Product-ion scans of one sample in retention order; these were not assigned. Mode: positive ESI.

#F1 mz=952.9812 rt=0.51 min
peak_mz	INTENSITY
374.9837	235
449.0194	149
500.8803	170
528.8759	104
560.9001	149
602.9103	172
626.7745	96
803.8751	524
821.8860	1000
822.8897	233

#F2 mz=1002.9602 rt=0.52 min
peak_mz	INTENSITY
182.0811	257
374.9821	189
449.0207	166
500.8803	181
542.8907	131
560.9012	148
602.9102	177
803.8742	530
821.8861	1000
822.8904	180

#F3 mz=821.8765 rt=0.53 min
peak_mz	INTENSITY
374.9843	453
449.0208	323
500.8806	312
528.8743	186
560.9009	207
602.9114	224
626.7768	188
803.8759	1000
804.8800	210
821.8865	870

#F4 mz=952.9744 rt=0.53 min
peak_mz	INTENSITY
374.9844	249
449.0206	180
500.8797	154
560.9008	150
602.9123	217
626.7766	119
803.8769	602
804.8787	125
821.8876	1000
822.8916	235

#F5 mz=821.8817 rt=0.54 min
peak_mz	INTENSITY
374.9836	328
449.0196	206
500.8805	224
560.9019	141
602.9115	193
626.7780	135
730.8229	152
803.8763	937
804.8790	199
821.8862	1000

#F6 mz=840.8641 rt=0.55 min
peak_mz	INTENSITY
374.9824	315
500.8773	236
528.8745	429
542.8879	168
558.8478	136
602.9104	371
803.8748	419
821.8847	873
822.8809	184
840.8597	1000

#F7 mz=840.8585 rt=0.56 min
peak_mz	INTENSITY
374.9823	179
528.8749	222
542.8894	136
560.8990	134
602.9129	297
803.8739	354
804.8772	128
821.8837	702
822.8885	210
840.8641	1000

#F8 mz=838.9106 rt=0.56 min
peak_mz	INTENSITY
374.9865	406
411.8388	238
449.0187	322
500.8795	249
528.8748	504
558.8472	218
602.9124	716
803.8714	611
821.8835	1000
822.8909	389

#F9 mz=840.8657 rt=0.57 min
peak_mz	INTENSITY
374.9820	268
449.0173	169
500.8792	166
528.8721	284
542.8918	192
602.9130	274
803.8787	480
821.8873	857
822.8876	187
840.8627	1000

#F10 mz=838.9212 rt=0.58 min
peak_mz	INTENSITY
374.9839	290
449.0179	275
500.8767	245
528.8748	333
542.8954	192
548.0532	145
560.8946	180
602.9116	581
803.8755	567
821.8900	1000

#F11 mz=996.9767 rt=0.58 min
peak_mz	INTENSITY
357.9593	214
374.9854	318
449.0204	265
500.8771	248
560.8965	323
575.9366	200
602.9142	287
626.7766	190
803.8722	993
821.8921	1000

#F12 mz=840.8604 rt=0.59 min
peak_mz	INTENSITY
449.0215	142
528.8752	229
542.8955	111
560.9007	127
602.9117	214
803.8809	346
804.8768	126
821.8880	741
822.8981	125
840.8622	1000

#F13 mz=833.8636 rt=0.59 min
peak_mz	INTENSITY
374.9832	590
449.0210	282
500.8800	284
528.8707	230
542.8890	369
560.9044	289
602.9020	237
626.7717	230
803.8802	739
821.8895	1000

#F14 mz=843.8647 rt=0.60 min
peak_mz	INTENSITY
502.8245	62
528.8762	111
542.8925	92
602.9092	203
803.8727	84
804.8851	64
840.8641	917
841.3631	441
841.8643	210
843.8688	1000

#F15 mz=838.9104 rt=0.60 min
peak_mz	INTENSITY
374.9821	364
411.8365	146
449.0248	241
500.8839	216
528.8730	304
542.8904	149
602.9117	507
803.8779	547
821.8885	1000
822.8882	272

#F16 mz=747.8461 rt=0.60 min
peak_mz	INTENSITY
158.0231	157
300.9527	166
374.9864	673
375.9886	172
411.8365	155
501.8842	157
528.8809	1000
529.8746	192
622.0275	513
747.8420	414

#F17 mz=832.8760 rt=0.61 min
peak_mz	INTENSITY
301.9282	553
374.9864	767
451.8342	335
500.8821	459
542.8876	463
560.8990	482
602.9191	599
656.7888	444
803.8685	1000
821.8865	767

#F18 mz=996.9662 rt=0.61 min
peak_mz	INTENSITY
374.9866	199
449.0152	275
500.8810	199
501.8907	180
560.9046	169
575.9361	183
626.7869	428
803.8807	392
821.8821	1000
822.8881	311

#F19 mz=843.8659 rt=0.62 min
peak_mz	INTENSITY
502.8281	72
528.8760	113
542.8858	68
602.9130	153
803.8750	75
822.8890	69
840.8619	908
841.3622	554
841.8610	108
843.8686	1000

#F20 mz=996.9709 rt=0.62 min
peak_mz	INTENSITY
449.0308	182
528.8877	147
542.8928	283
602.9144	219
626.7751	219
656.7834	230
803.8716	487
821.8821	1000
822.8938	134
843.8605	142

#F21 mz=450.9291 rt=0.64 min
peak_mz	INTENSITY
166.8664	101
301.9303	49
310.9306	70
340.9461	50
411.8308	70
430.4211	134
439.4273	1000
439.9261	341
440.4141	45
440.4374	48

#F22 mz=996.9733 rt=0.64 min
peak_mz	INTENSITY
449.0193	158
500.8852	126
542.8917	221
560.8981	169
602.9136	245
652.9736	202
730.8249	200
803.8841	328
821.8875	1000
822.9066	176

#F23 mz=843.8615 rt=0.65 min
peak_mz	INTENSITY
528.8751	151
529.8776	55
558.8570	74
602.9098	177
803.8747	80
822.8883	78
840.8597	1000
841.3652	403
841.8638	146
843.8688	903

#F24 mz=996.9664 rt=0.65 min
peak_mz	INTENSITY
374.9829	318
449.0243	128
500.8755	169
501.8825	135
528.8765	154
560.9008	165
803.8694	318
804.8873	139
821.8826	1000
822.8896	286

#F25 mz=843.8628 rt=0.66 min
peak_mz	INTENSITY
449.0274	51
528.8743	153
542.8860	60
558.8547	57
602.9075	179
803.8817	83
840.8625	972
841.3622	406
841.8630	160
843.8694	1000

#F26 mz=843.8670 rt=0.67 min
peak_mz	INTENSITY
374.9815	59
411.8306	73
528.8732	185
542.8843	69
602.9144	186
822.8854	65
840.8611	909
841.3585	340
841.8660	221
843.8674	1000

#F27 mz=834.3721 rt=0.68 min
peak_mz	INTENSITY
301.9279	200
374.9828	457
500.8827	269
528.8840	278
542.8876	177
560.8973	216
602.9127	214
626.7845	162
803.8816	735
821.8834	1000

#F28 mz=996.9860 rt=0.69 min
peak_mz	INTENSITY
173.0802	205
374.9839	239
575.9188	202
602.9131	163
652.9680	135
656.7908	155
803.8692	784
804.8796	149
821.8883	1000
822.8765	169

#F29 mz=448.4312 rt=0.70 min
peak_mz	INTENSITY
98.9746	231
166.8666	96
285.9366	69
292.9095	66
301.9263	159
326.9245	110
353.9242	64
430.4210	304
439.4261	1000
439.9224	175

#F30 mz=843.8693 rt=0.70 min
peak_mz	INTENSITY
528.8745	145
542.8922	71
548.0583	59
602.9130	189
803.8706	50
822.8841	48
840.8599	806
841.3603	401
841.8646	165
843.8682	1000

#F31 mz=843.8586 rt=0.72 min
peak_mz	INTENSITY
411.8320	53
528.8754	154
602.9131	139
693.9735	47
803.8710	54
804.8867	54
840.8595	940
841.3638	392
841.8661	102
843.8704	1000

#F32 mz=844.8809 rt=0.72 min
peak_mz	INTENSITY
449.0188	134
528.8787	426
558.8466	129
602.9104	371
603.9141	138
821.8839	140
840.8657	1000
841.3621	749
841.8698	362
844.8741	429

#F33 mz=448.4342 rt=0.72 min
peak_mz	INTENSITY
112.9932	114
116.9871	138
130.0175	169
166.8688	102
301.9221	405
310.9374	128
375.9737	138
430.4176	449
439.4261	1000
439.9314	191

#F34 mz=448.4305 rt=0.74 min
peak_mz	INTENSITY
166.8664	315
222.0155	132
271.9108	132
301.9222	216
310.9376	378
366.9659	132
415.4243	165
430.4238	490
439.4260	1000
439.9247	402

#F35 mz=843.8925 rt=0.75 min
peak_mz	INTENSITY
374.9802	52
528.8774	131
542.8970	71
548.0549	67
558.8470	58
602.9122	162
803.8744	67
840.8639	1000
841.3636	469
841.8641	218

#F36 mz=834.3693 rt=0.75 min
peak_mz	INTENSITY
321.1089	205
374.9836	573
449.0203	397
500.8819	293
528.8741	243
602.9148	230
626.7696	249
652.9664	236
803.8783	603
821.8909	1000

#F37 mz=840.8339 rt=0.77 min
peak_mz	INTENSITY
301.9298	298
321.1093	333
374.9868	341
411.8319	340
449.0212	274
528.8761	896
542.8937	279
602.9094	824
803.8789	506
821.8831	1000

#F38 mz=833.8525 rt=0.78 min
peak_mz	INTENSITY
374.9830	364
449.0262	420
466.0448	156
500.8775	315
528.8705	295
542.8898	156
548.0526	162
602.9135	477
803.8793	551
821.8935	1000

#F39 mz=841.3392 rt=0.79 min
peak_mz	INTENSITY
374.9817	349
449.0182	241
528.8769	665
529.8750	203
548.0576	323
558.8586	275
602.9148	834
803.8862	484
821.8809	1000
822.8870	328

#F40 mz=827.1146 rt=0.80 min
peak_mz	INTENSITY
374.9849	325
375.9867	515
450.0212	300
501.8835	251
603.9174	231
627.7773	246
804.8799	1000
805.8851	506
822.8895	395
823.8900	406

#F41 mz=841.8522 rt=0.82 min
peak_mz	INTENSITY
374.9820	258
449.0233	348
528.8745	824
542.8847	320
548.0561	300
558.8492	263
602.9164	779
803.8764	834
821.8870	1000
822.8905	317

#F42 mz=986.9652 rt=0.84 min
peak_mz	INTENSITY
374.9891	372
435.0075	170
449.0286	152
500.8797	233
528.8814	200
560.9008	159
602.9207	180
803.8707	648
821.8874	1000
822.8860	217

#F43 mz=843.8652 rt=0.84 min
peak_mz	INTENSITY
411.8337	86
520.8356	72
528.8744	180
602.9136	298
603.9154	67
803.8782	77
840.8618	775
841.3646	363
841.8645	107
843.8715	1000

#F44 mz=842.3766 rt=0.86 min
peak_mz	INTENSITY
374.9865	120
449.0242	64
528.8766	191
542.8900	65
558.8519	80
602.9099	229
626.7733	73
803.8716	142
821.8955	203
840.8629	1000

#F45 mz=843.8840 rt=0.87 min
peak_mz	INTENSITY
520.8370	71
528.8744	224
542.8959	104
548.0574	83
558.8558	76
602.9119	379
803.8657	76
840.8615	1000
841.3677	512
841.8684	172

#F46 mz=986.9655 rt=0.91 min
peak_mz	INTENSITY
374.9832	182
449.0221	102
528.8768	115
560.9027	119
602.9110	132
626.7771	97
656.7868	105
803.8771	367
821.8875	1000
822.8931	214

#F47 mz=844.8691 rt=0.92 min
peak_mz	INTENSITY
411.8326	236
528.8729	679
542.8936	256
558.8494	223
602.9125	574
803.8811	179
840.8580	1000
841.3610	812
841.8679	286
844.8684	627

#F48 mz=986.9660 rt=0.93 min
peak_mz	INTENSITY
374.9833	192
449.0205	122
500.8791	132
542.8925	94
602.9095	179
626.7758	99
652.9727	103
803.8755	470
821.8867	1000
822.8890	229

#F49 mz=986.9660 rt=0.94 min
peak_mz	INTENSITY
374.9850	237
449.0215	139
500.8800	149
528.8754	106
560.9031	108
602.9138	220
803.8738	477
804.8779	139
821.8867	1000
822.8874	230

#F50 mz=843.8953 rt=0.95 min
peak_mz	INTENSITY
374.9812	89
411.8322	82
449.0212	98
528.8776	317
542.8890	87
602.9073	372
803.8804	88
840.8627	1000
841.3637	339
841.8607	214

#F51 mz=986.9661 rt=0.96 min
peak_mz	INTENSITY
374.9846	178
449.0199	124
500.8798	146
560.8996	114
602.9135	181
626.7762	115
656.7899	91
803.8773	417
821.8869	1000
822.8901	209

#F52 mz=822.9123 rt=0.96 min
peak_mz	INTENSITY
374.9838	480
449.0208	317
500.8799	348
528.8759	203
560.9016	209
602.9117	242
626.7773	217
656.7869	182
803.8772	1000
804.8799	181

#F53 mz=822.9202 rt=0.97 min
peak_mz	INTENSITY
374.9838	317
449.0207	218
500.8810	229
528.8751	135
560.9016	143
602.9119	195
626.7761	157
730.8233	177
803.8768	1000
804.8805	193

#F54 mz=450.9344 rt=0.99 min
peak_mz	INTENSITY
98.9761	83
112.9937	55
166.8672	90
246.9716	59
301.9264	146
375.9759	163
430.4212	354
439.4265	1000
439.9291	252
441.4172	57

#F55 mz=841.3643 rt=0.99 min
peak_mz	INTENSITY
374.9792	260
520.8371	226
528.8743	591
548.0481	195
558.8546	283
602.9115	651
603.9145	221
803.8652	238
821.8879	320
841.3633	1000

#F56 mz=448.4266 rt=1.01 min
peak_mz	INTENSITY
98.9763	127
130.0196	121
166.8640	257
274.9903	127
283.9446	141
301.9268	209
327.9122	150
375.9698	277
430.4185	218
439.4296	1000

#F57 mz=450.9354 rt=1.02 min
peak_mz	INTENSITY
166.8674	119
192.0334	130
227.9251	115
282.9206	114
292.9234	130
301.9278	274
430.4249	321
439.4309	1000
439.9253	173
440.4210	139

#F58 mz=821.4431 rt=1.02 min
peak_mz	INTENSITY
374.9840	416
449.0204	275
500.8806	301
528.8752	178
560.9008	205
602.9122	220
626.7756	204
730.8229	172
803.8768	1000
804.8805	218

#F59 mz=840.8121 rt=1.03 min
peak_mz	INTENSITY
374.9854	340
449.0192	351
500.8746	271
528.8767	693
542.8888	320
602.9082	1000
603.9131	342
803.8757	466
821.8855	677
822.8945	262

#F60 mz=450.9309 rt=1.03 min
peak_mz	INTENSITY
92.0722	135
116.0711	171
130.0194	110
148.0294	150
166.8657	216
301.9116	108
310.9246	150
375.9766	133
430.4213	173
439.4261	1000

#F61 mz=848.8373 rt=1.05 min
peak_mz	INTENSITY
374.9845	183
602.9106	214
603.9147	155
748.9062	457
803.8805	237
821.8808	580
822.8882	176
844.8728	1000
845.8737	520
848.8460	304

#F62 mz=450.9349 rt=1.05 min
peak_mz	INTENSITY
112.9916	202
130.0172	143
246.9722	124
273.9173	117
283.9172	103
301.9301	189
326.9266	109
430.4250	230
439.4294	1000
439.9260	135

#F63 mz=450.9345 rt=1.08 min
peak_mz	INTENSITY
92.0733	128
112.9927	89
166.8674	274
301.9292	160
310.9332	132
402.3994	97
430.4189	336
439.4293	1000
439.9281	347
440.4203	136

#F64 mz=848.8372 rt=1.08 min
peak_mz	INTENSITY
449.0187	226
590.9832	277
603.9208	344
620.9908	206
639.7603	203
748.9047	375
803.8824	409
821.8887	646
844.8804	1000
846.8704	226

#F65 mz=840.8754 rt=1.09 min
peak_mz	INTENSITY
411.8345	56
520.8394	50
528.8731	186
529.8820	55
548.0547	50
602.9122	186
803.8701	87
821.8864	208
822.8846	52
840.8638	1000

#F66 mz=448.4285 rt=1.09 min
peak_mz	INTENSITY
130.0166	164
166.8666	279
241.9491	131
282.9239	246
301.9262	272
310.9339	387
375.9873	174
430.4219	456
436.8362	151
439.4280	1000

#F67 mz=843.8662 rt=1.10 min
peak_mz	INTENSITY
502.8211	71
528.8700	282
548.0493	80
558.8526	95
602.9106	301
803.8795	107
840.8647	942
841.3622	422
841.8688	170
843.8710	1000

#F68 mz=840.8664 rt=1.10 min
peak_mz	INTENSITY
374.9825	136
449.0237	73
528.8750	230
542.8934	87
558.8486	85
602.9097	224
803.8754	222
821.8864	319
822.8850	70
840.8613	1000

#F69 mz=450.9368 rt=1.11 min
peak_mz	INTENSITY
98.9748	223
116.0748	117
148.0269	245
166.8635	156
297.9447	123
301.9235	123
310.9354	142
430.4217	378
439.4263	1000
439.9331	159

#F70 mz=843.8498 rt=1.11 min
peak_mz	INTENSITY
321.1121	99
502.8277	105
528.8755	300
542.8883	90
558.8541	142
566.0588	101
602.9149	275
840.8621	1000
841.3638	558
841.8644	191

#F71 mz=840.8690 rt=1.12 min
peak_mz	INTENSITY
301.9290	54
374.9835	96
411.8331	82
528.8756	223
542.8878	67
602.9105	250
803.8747	184
821.8825	292
822.8875	108
840.8625	1000

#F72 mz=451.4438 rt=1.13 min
peak_mz	INTENSITY
98.9763	377
166.8643	254
185.0732	143
187.0513	176
280.9210	181
301.9299	522
310.9217	141
430.4198	565
439.4289	1000
439.9260	335

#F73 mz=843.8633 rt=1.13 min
peak_mz	INTENSITY
528.8755	138
542.8920	57
548.0570	60
602.9151	174
603.9136	55
803.8798	54
840.8613	870
841.3646	380
841.8662	142
843.8680	1000

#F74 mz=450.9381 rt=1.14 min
peak_mz	INTENSITY
130.0167	92
166.8699	95
174.0062	86
246.9809	121
310.9336	151
338.9583	112
430.4213	360
439.4238	1000
439.9246	180
440.4297	88

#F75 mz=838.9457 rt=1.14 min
peak_mz	INTENSITY
301.9303	257
449.0179	366
528.8751	827
542.8881	426
548.0541	342
602.9125	1000
639.7585	340
656.7935	238
803.8822	626
821.8911	887

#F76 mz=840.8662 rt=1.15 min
peak_mz	INTENSITY
374.9840	118
449.0165	122
528.8751	292
548.0540	92
558.8526	97
576.8574	109
602.9093	315
803.8712	239
821.8784	255
840.8615	1000

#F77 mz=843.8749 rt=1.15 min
peak_mz	INTENSITY
449.0235	65
528.8760	242
576.8626	66
602.9121	246
603.9222	61
803.8801	106
840.8625	793
841.3643	373
841.8665	172
843.8675	1000

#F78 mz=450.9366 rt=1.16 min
peak_mz	INTENSITY
130.0211	146
166.8670	194
177.0454	92
301.9232	240
310.9316	311
375.9792	100
430.4247	350
439.4279	1000
439.8836	96
439.9262	362

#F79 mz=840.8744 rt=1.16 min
peak_mz	INTENSITY
374.9876	284
502.8276	215
520.8373	210
528.8725	724
542.8890	354
558.8541	254
576.8741	216
602.9137	660
803.8765	528
821.8825	1000

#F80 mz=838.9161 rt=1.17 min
peak_mz	INTENSITY
374.9851	394
411.8304	269
449.0202	440
484.8152	259
528.8727	849
558.8467	355
576.8577	324
602.9122	1000
803.8751	625
821.8859	843

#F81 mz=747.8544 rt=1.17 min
peak_mz	INTENSITY
300.9464	167
301.9257	117
374.9842	562
426.8416	338
427.8685	114
501.8785	145
528.8750	1000
529.8804	233
656.7863	268
729.8259	142

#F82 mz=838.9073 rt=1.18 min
peak_mz	INTENSITY
374.9869	338
449.0236	336
528.8727	596
542.8920	308
548.0530	247
558.8513	311
602.9110	808
803.8759	483
821.8879	1000
822.8813	258

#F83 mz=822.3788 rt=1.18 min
peak_mz	INTENSITY
374.9838	456
449.0208	317
500.8795	311
528.8748	183
560.9012	220
602.9135	232
626.7768	210
656.7873	172
803.8770	1000
804.8809	201

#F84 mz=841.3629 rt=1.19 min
peak_mz	INTENSITY
374.9840	197
449.0251	183
528.8757	351
548.0503	149
558.8547	171
602.9119	556
803.8783	458
821.8882	738
822.8870	166
841.3665	1000

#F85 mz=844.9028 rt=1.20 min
peak_mz	INTENSITY
411.8320	117
520.8312	107
528.8818	257
548.0559	131
558.8586	118
602.9114	409
803.8775	118
840.8585	1000
841.3607	549
842.3712	114

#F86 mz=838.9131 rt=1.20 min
peak_mz	INTENSITY
321.1088	453
374.9847	531
449.0188	302
500.8809	323
528.8748	874
542.8837	312
548.0528	354
602.9107	1000
803.8738	632
821.8883	856

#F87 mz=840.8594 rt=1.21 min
peak_mz	INTENSITY
321.1041	65
528.8755	129
542.8873	73
548.0518	58
558.8585	59
602.9131	213
803.8773	148
804.8837	72
821.8857	306
840.8639	1000

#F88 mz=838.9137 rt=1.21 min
peak_mz	INTENSITY
374.9825	274
411.8375	378
449.0188	275
528.8738	776
542.8907	250
558.8537	272
602.9124	938
803.8720	747
821.8868	1000
822.8937	309

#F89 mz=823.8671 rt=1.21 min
peak_mz	INTENSITY
374.9837	478
449.0205	332
500.8799	334
528.8744	196
560.9006	249
602.9114	264
626.7765	210
803.8760	1000
804.8804	219
821.8865	672

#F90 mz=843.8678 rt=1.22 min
peak_mz	INTENSITY
411.8333	56
528.8763	146
548.0493	50
602.9133	201
803.8732	69
840.8622	821
841.3655	392
841.8635	121
842.3635	48
843.8698	1000

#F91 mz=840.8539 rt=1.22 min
peak_mz	INTENSITY
374.9843	155
484.8182	92
528.8762	476
558.8556	110
576.8646	127
602.9094	450
803.8768	313
804.8781	100
821.8892	317
840.8612	1000

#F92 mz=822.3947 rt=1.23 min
peak_mz	INTENSITY
374.9838	498
449.0195	344
500.8799	368
528.8751	190
542.8905	187
560.9011	238
602.9110	255
626.7766	216
803.8760	1000
804.8801	214

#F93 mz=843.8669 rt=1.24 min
peak_mz	INTENSITY
449.0234	57
528.8715	104
602.9090	143
693.9822	43
803.8737	71
822.8864	42
840.8637	760
841.3659	331
841.8658	123
843.8697	1000

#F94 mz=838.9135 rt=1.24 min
peak_mz	INTENSITY
301.9328	281
411.8339	331
449.0211	396
528.8737	930
542.8857	318
548.0526	399
558.8586	329
602.9087	1000
803.8769	917
821.8829	826

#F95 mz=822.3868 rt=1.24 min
peak_mz	INTENSITY
374.9840	423
449.0209	303
500.8805	326
528.8752	178
560.9014	213
602.9128	245
626.7759	200
730.8254	176
803.8763	1000
804.8804	194

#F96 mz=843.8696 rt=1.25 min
peak_mz	INTENSITY
374.9842	40
528.8760	102
548.0519	42
602.9136	111
603.9175	42
803.8763	55
840.8638	677
841.3676	316
841.8622	118
843.8682	1000

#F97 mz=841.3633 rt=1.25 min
peak_mz	INTENSITY
374.9849	165
411.8300	189
449.0175	200
520.8394	182
528.8761	521
558.8528	176
602.9124	606
803.8730	294
821.8859	426
841.3629	1000

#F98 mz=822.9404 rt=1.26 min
peak_mz	INTENSITY
374.9839	404
449.0213	280
500.8806	278
528.8749	174
560.9016	183
602.9115	220
626.7770	180
730.8243	175
803.8770	1000
804.8805	190

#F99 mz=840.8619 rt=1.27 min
peak_mz	INTENSITY
374.9855	64
411.8329	90
449.0170	93
502.8245	65
528.8747	188
558.8489	69
602.9083	165
803.8778	132
821.8873	272
840.8624	1000

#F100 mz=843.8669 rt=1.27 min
peak_mz	INTENSITY
528.8735	206
548.0486	77
558.8519	80
602.9084	264
603.9088	51
803.8810	52
840.8615	673
841.3637	401
841.8668	144
843.8682	1000

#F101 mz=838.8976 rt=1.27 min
peak_mz	INTENSITY
301.9294	295
374.9825	335
449.0149	254
500.8804	271
502.8308	278
528.8732	690
558.8508	367
602.9117	1000
803.8781	829
821.8813	650

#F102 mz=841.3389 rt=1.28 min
peak_mz	INTENSITY
374.9865	305
449.0195	364
500.8787	249
528.8695	641
542.8861	374
558.8527	282
602.9125	715
693.9747	248
803.8773	477
821.8867	1000

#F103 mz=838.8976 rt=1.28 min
peak_mz	INTENSITY
374.9831	312
449.0212	255
484.8190	240
528.8759	844
542.8899	245
576.8575	286
602.9119	848
803.8813	671
821.8840	1000
822.8938	286

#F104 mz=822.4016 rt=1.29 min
peak_mz	INTENSITY
374.9832	480
449.0212	325
500.8810	333
528.8751	205
560.9019	225
602.9114	246
626.7767	220
656.7874	183
803.8775	1000
804.8804	204

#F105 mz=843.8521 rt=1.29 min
peak_mz	INTENSITY
449.0172	128
528.8757	304
548.0490	75
558.8490	80
576.8623	92
602.9100	285
803.8741	103
840.8639	1000
841.3653	470
841.8708	167

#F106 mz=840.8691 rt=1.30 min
peak_mz	INTENSITY
374.9812	102
449.0213	93
528.8740	198
558.8479	81
576.8763	60
602.9097	314
803.8787	180
821.8844	265
822.8978	80
840.8634	1000

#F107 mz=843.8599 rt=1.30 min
peak_mz	INTENSITY
321.1068	81
374.9829	97
528.8743	237
542.8904	99
558.8531	93
602.9100	216
840.8618	957
841.3639	381
841.8618	168
843.8694	1000

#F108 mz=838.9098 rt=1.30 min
peak_mz	INTENSITY
374.9843	360
449.0218	489
520.8367	290
528.8717	759
529.8856	361
542.8898	311
548.0545	372
602.9114	1000
803.8790	698
821.8812	729

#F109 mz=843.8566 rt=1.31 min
peak_mz	INTENSITY
520.8411	53
528.8773	121
548.0522	62
602.9147	203
626.7753	53
803.8710	73
821.8873	80
840.8643	1000
841.3636	475
841.8647	265

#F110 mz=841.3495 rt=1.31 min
peak_mz	INTENSITY
301.9295	259
374.9834	266
449.0168	326
528.8779	798
542.8932	335
558.8537	267
576.8617	235
602.9147	1000
803.8826	583
821.8807	767

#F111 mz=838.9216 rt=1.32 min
peak_mz	INTENSITY
374.9831	238
449.0208	190
528.8714	496
542.8887	223
548.0491	163
558.8492	204
602.9126	1000
803.8723	523
821.8925	539
822.8822	177

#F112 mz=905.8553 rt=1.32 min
peak_mz	INTENSITY
456.9552	131
487.9591	146
502.8250	331
558.8472	392
583.2968	134
689.9158	185
821.8821	146
859.8400	1000
860.7993	153
877.8433	143

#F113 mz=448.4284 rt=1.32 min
peak_mz	INTENSITY
98.9753	281
148.0256	185
166.8683	207
275.9408	213
310.9305	161
366.9605	173
430.4254	509
430.9355	170
439.4275	1000
439.9243	290

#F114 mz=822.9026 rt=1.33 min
peak_mz	INTENSITY
374.9839	292
449.0202	202
500.8804	202
528.8753	129
560.9008	136
602.9118	174
626.7767	132
730.8237	184
803.8765	1000
804.8796	196

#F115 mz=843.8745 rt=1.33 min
peak_mz	INTENSITY
374.9798	81
528.8770	183
558.8570	84
602.9128	208
693.9685	54
803.8730	58
840.8607	715
841.3627	326
841.8666	114
843.8685	1000

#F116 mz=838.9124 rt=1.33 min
peak_mz	INTENSITY
374.9850	464
449.0183	482
500.8808	294
502.8253	308
528.8748	622
558.8481	343
602.9139	762
693.9750	308
803.8786	780
821.8837	1000

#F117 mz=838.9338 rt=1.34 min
peak_mz	INTENSITY
374.9836	322
449.0168	194
528.8732	891
542.8931	272
548.0537	291
558.8574	193
602.9105	1000
626.7686	217
803.8795	397
821.8889	831

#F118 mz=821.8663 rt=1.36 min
peak_mz	INTENSITY
374.9837	384
449.0207	253
500.8803	266
528.8743	181
560.9006	186
602.9119	205
626.7752	169
730.8235	161
803.8766	1000
804.8809	226

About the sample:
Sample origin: Homo sapiens
Acquired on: maXis impact HD
Preparation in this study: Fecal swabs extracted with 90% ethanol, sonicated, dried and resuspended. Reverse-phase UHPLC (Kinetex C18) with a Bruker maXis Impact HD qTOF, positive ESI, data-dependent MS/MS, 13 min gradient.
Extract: 90% ethanol-water
Material: stool (fecal swab)
Method: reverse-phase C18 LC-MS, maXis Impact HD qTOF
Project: American Gut Phase 1 - Metabolomics
